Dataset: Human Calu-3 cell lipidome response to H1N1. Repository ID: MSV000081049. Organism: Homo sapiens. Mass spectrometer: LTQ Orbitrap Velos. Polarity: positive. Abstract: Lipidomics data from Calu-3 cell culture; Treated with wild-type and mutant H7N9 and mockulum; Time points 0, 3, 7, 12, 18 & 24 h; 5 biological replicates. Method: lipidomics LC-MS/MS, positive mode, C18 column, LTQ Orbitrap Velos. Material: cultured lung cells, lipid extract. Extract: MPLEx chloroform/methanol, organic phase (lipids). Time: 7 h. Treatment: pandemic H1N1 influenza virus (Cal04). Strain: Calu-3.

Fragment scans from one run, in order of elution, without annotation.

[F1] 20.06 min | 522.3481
# m/z Height
104.106 0.459
184.071 1.000
504.337 0.081
522.347 0.163

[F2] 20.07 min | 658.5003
# m/z Height
97.100 0.051
104.106 0.044
111.115 0.040
117.089 0.107
131.069 0.041
133.084 1.000
177.110 0.276
266.015 0.082
302.938 0.041
358.964 0.090

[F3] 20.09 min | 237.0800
# m/z Height
116.967 0.795
134.977 0.106
195.033 1.000
237.082 0.057

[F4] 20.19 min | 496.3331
# m/z Height
104.106 0.530
184.071 1.000
478.322 0.095
496.332 0.214

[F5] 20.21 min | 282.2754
# m/z Height
135.159 0.062
137.111 0.050
174.877 0.051
195.054 0.132
207.866 0.032
224.153 0.047
252.252 1.000
265.139 0.392
278.276 0.031

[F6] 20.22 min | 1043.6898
# m/z Height
104.106 0.595
184.071 1.000
258.107 0.030
504.337 0.182
522.347 0.899

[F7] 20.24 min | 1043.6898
# m/z Height
504.381 0.118
522.361 1.000
536.469 0.068
625.427 0.378

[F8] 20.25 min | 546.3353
# m/z Height
104.106 0.738
105.109 0.231
146.980 0.433
147.983 0.067
148.984 0.081
184.070 0.180
340.288 0.099
341.291 0.205
486.261 0.207
487.263 1.000

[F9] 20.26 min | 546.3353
# m/z Height
184.023 0.043
485.323 0.038
486.315 0.265
487.275 1.000
528.383 0.196
529.408 0.089

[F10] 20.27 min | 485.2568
# m/z Height
146.980 0.282
339.285 0.174
361.267 0.011
441.232 0.033
485.257 1.000

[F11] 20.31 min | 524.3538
# m/z Height
104.106 0.490
105.109 0.167
184.071 1.000
185.074 0.382
186.075 0.262
506.343 0.102
524.354 0.230

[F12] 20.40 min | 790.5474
# m/z Height
506.451 0.056
561.319 0.100
605.657 1.000
687.212 0.051
730.402 0.069
731.424 0.083
737.822 0.049
761.675 0.060
772.578 0.108
773.636 0.131

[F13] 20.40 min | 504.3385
# m/z Height
95.084 0.007
124.998 0.045
163.013 0.073
181.024 0.032
184.071 0.021
265.249 0.010
309.275 0.011
445.266 0.199
446.270 0.020
504.338 1.000

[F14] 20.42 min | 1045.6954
# m/z Height
104.106 0.753
105.109 0.116
184.071 1.000
185.074 0.175
485.256 0.080
504.337 0.061
505.341 0.088
522.347 0.319
523.351 0.477
524.353 0.316

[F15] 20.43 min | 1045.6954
# m/z Height
504.337 0.097
505.365 0.097
506.425 0.082
522.380 0.588
523.355 1.000
524.346 0.548
544.429 0.139
625.386 0.188
626.445 0.277
627.468 0.347

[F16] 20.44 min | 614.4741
# m/z Height
97.100 0.035
111.115 0.036
117.090 0.108
131.068 0.035
133.084 1.000
177.110 0.264

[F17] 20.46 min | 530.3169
# m/z Height
91.053 0.109
93.069 0.164
95.084 0.195
105.068 0.100
107.084 0.117
119.084 0.131
121.100 0.177
133.099 0.080
135.115 0.102
389.300 1.000

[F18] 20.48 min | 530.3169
# m/z Height
389.260 1.000
512.390 0.169
513.279 0.044
516.964 0.037
530.318 0.196

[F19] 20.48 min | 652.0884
# m/z Height
115.074 0.033
143.068 0.095
163.109 0.080
184.070 1.000
219.171 0.490
220.174 0.291
596.251 0.132

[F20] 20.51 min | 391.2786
# m/z Height
148.988 0.072
149.021 1.000
161.034 0.048
166.998 0.091
167.031 0.071
181.023 0.205

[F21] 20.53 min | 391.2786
# m/z Height
113.074 0.136
148.975 0.531
167.003 0.218
180.999 0.161
211.151 0.037
260.990 0.208
279.099 1.000
335.129 0.053
373.188 0.185
374.247 0.038

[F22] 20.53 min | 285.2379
# m/z Height
95.084 0.124
97.100 0.034
109.100 0.089
111.115 0.037
123.115 0.056
137.130 0.030
211.202 0.062
229.213 0.148
243.171 0.020
285.238 1.000

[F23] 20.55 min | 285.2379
# m/z Height
81.075 0.148
109.143 0.163
123.031 0.193
193.210 0.117
203.040 0.144
211.207 0.958
229.109 1.000
239.205 0.128
243.155 0.120
267.129 0.515

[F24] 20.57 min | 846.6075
# m/z Height
463.265 0.122
591.618 0.131
639.520 0.162
661.669 1.000
724.363 0.088
727.449 0.093
787.485 0.234
796.258 0.122
810.455 0.118
828.430 0.438

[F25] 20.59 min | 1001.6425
# m/z Height
522.359 1.000
812.612 0.187
897.950 0.342
914.919 0.166
956.832 0.318
958.021 0.388
965.691 0.378
972.810 0.161
982.564 0.169
983.502 0.633

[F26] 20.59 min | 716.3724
# m/z Height
104.105 0.137
124.998 0.055
133.083 0.072
137.167 0.057
176.226 0.047
184.071 1.000
191.140 0.068
252.170 0.048
364.205 0.404
607.736 0.058

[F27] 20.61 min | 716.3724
# m/z Height
364.266 0.268
503.466 0.111
517.362 0.080
522.385 1.000
631.391 0.082
657.338 0.142
658.458 0.147
681.430 0.075
698.501 0.288
699.441 0.948

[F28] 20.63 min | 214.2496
# m/z Height
88.089 0.058
113.917 0.268
149.960 0.043
154.089 0.218
157.112 0.209
157.997 1.000
178.138 0.147
182.085 0.079
196.159 0.806
197.100 0.403

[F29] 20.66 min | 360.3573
# m/z Height
119.084 0.830
240.265 0.343
360.358 1.000

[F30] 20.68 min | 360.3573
# m/z Height
119.040 0.366
240.257 1.000

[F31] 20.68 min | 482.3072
# m/z Height
104.106 1.000
133.084 0.072
184.071 0.148
283.171 0.061
339.284 0.068
340.288 0.054
341.291 0.248

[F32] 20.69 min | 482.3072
# m/z Height
283.100 0.056
339.279 0.061
340.261 0.041
341.280 0.189
421.234 0.030
462.380 0.033
463.383 0.035
464.285 1.000
465.422 0.193

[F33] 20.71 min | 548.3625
# m/z Height
184.022 0.747
208.062 0.049
443.257 0.284
444.135 0.045
461.374 0.229
487.219 0.057
518.180 0.043
530.351 1.000
531.380 0.114

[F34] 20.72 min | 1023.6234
# m/z Height
104.106 1.000
146.980 0.162
184.072 0.044
339.286 0.113
408.102 0.043
463.216 0.047
485.257 0.893
544.329 0.065
668.220 0.050
668.898 0.048

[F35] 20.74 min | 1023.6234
# m/z Height
544.327 1.000
545.354 0.036
901.347 0.042
938.210 0.034
962.545 0.228
979.419 0.030
1005.425 0.116
1006.439 0.031

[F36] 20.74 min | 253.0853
# m/z Height
95.084 0.326
108.925 0.727
109.100 0.316
116.966 0.694
132.961 0.211
150.954 0.135
168.981 0.852
195.033 0.371
229.920 1.000
239.915 0.293

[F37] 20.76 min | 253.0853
# m/z Height
59.021 0.305
174.953 0.062
177.176 0.093
193.020 0.294
194.932 0.521
207.134 0.127
211.002 0.602
217.212 0.197
235.094 1.000
236.191 0.102

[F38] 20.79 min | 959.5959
# m/z Height
339.283 0.130
462.301 0.165
480.313 1.000
941.738 0.048

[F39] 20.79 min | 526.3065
# m/z Height
104.106 0.068
106.049 0.875
133.084 0.474
155.008 0.150
177.110 0.121
186.075 0.071
341.300 1.000
354.296 0.075
465.222 0.123
483.240 0.157

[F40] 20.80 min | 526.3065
# m/z Height
327.214 0.052
341.305 0.229
421.318 0.055
465.278 0.036
508.298 1.000
509.415 0.350

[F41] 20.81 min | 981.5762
# m/z Height
339.285 0.191
441.231 0.142
459.241 1.000
502.282 0.449
539.192 0.191
564.226 0.147
582.235 0.178
595.219 0.287
859.462 0.466
877.468 0.143

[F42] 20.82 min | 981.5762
# m/z Height
459.292 0.068
502.310 1.000
503.185 0.039
625.433 0.054
859.534 0.251
920.614 0.527
938.619 0.044
963.181 0.061
963.868 0.146
964.836 0.066

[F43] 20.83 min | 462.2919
# m/z Height
95.084 0.129
98.983 0.160
121.100 0.136
135.115 0.129
155.008 1.000
247.239 0.099
265.249 0.148
290.280 0.290
308.291 0.871
462.291 0.403

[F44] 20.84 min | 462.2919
# m/z Height
197.922 0.053
247.241 0.067
265.242 0.076
290.274 0.073
308.240 0.282
419.280 1.000
430.265 0.043
444.254 0.723
445.274 0.238
453.753 0.041

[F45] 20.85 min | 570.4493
# m/z Height
117.090 0.078
133.084 1.000
146.980 0.077
177.110 0.268
184.071 0.045
271.260 0.045
371.222 0.051
465.229 0.087
483.239 0.133
511.272 0.049

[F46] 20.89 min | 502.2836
# m/z Height
441.249 1.000
459.247 0.858
484.284 0.179

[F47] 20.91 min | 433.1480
# m/z Height
210.858 0.069
215.078 0.130
222.999 0.081
244.912 0.115
279.074 0.326
318.891 0.090
320.905 0.932
322.892 0.429
335.112 0.312
377.072 1.000

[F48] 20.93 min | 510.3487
# m/z Height
183.971 0.404
492.320 1.000
493.350 0.152

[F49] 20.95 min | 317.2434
# m/z Height
183.183 0.044
187.062 0.046
189.171 0.057
201.092 0.123
243.184 0.065
257.246 0.129
261.243 0.036
267.175 0.414
285.239 1.000
299.186 0.071

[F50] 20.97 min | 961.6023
# m/z Height
340.349 0.126
462.274 0.127
463.364 0.161
464.386 0.074
480.306 0.823
481.364 1.000
482.305 0.570
900.670 0.155
925.419 0.045
943.633 0.111

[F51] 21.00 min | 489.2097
# m/z Height
117.008 0.045
147.019 0.170
165.029 0.051
321.024 0.673
377.086 1.000
433.148 0.224
489.209 0.371

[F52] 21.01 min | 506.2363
# m/z Height
104.106 1.000
155.008 0.106
174.192 0.102
184.071 0.366
257.899 0.078
266.261 0.078
326.372 0.085
365.300 0.897
447.271 0.347
463.255 0.176

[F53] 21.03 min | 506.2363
# m/z Height
250.234 0.032
365.263 0.360
433.211 0.089
488.481 0.212
489.254 1.000

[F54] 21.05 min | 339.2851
# m/z Height
95.127 0.141
109.110 0.135
149.145 0.302
187.180 0.153
219.222 0.145
247.284 0.236
263.215 0.187
265.220 0.661
321.264 1.000
322.357 0.210

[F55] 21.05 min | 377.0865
# m/z Height
117.009 0.057
147.019 0.490
165.029 0.167
175.013 0.091
223.049 0.055
241.059 0.097
321.025 1.000
377.087 0.866

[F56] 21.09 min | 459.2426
# m/z Height
239.217 0.040
339.255 0.340
340.291 0.056
361.251 0.224
379.254 0.082
403.205 0.145
417.269 0.045
440.290 0.091
441.250 1.000
442.418 0.249

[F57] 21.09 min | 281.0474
# m/z Height
95.084 0.025
104.991 0.021
109.100 0.028
123.115 0.025
149.131 0.016
245.223 0.078
246.226 0.083
263.233 0.110
264.237 0.125
281.047 1.000

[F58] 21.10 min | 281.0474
# m/z Height
149.188 0.106
149.997 0.142
168.960 0.169
183.941 0.254
187.129 0.365
207.178 0.294
211.226 0.124
234.993 0.213
236.917 0.114
263.248 1.000

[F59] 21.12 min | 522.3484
# m/z Height
104.106 0.531
184.071 1.000
504.337 0.098
522.347 0.193

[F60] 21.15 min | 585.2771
# m/z Height
371.303 0.073
510.376 0.080
524.281 0.189
525.325 0.333
527.426 0.114
566.484 0.214
567.473 1.000
568.421 0.385
576.046 0.068
576.977 0.070
